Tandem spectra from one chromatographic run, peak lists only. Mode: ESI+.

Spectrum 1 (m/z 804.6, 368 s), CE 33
519.5:667
520.5:999
521.5:212
522.5:56
523.5:551
524.5:875
525.6:165

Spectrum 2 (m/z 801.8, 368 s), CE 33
519.5:999
520.5:213
523.5:851
524.6:197

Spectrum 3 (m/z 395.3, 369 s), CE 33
152.9:999
264.8:311

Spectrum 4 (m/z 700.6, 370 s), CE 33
682.8:99
683.4:999

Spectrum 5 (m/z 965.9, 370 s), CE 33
519.5:74
681.6:999
682.6:297
687.7:425
688.7:122
803.7:86

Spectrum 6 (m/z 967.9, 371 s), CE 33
521.6:64
681.5:357
682.6:343
683.5:999
684.6:276
687.5:541
688.6:225
805.8:84
806.9:44

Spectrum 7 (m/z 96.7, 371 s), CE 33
96.0:999
96.8:349

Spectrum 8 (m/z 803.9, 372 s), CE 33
519.5:999
520.4:245
525.4:399
526.5:81

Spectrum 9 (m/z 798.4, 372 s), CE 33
341.4:234
481.5:605
519.4:999
520.5:338
523.6:675
537.8:244
551.6:319
617.6:744
618.6:501
619.6:651
761.6:446
762.8:228
779.4:467
780.4:301

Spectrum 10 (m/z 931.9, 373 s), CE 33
491.4:64
653.5:999
654.5:256
681.5:431
682.6:118
769.7:66

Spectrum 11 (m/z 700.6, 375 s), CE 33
682.8:94
683.4:999

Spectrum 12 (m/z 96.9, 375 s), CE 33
95.8:999
96.9:537

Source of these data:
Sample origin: Nicotiana tabacum
Method: LC-MS positive ion mode, Thermo LTQ
Material: leaf
Strain: White Burley
Dataset: M-CMV infected Nicotiana tabacum
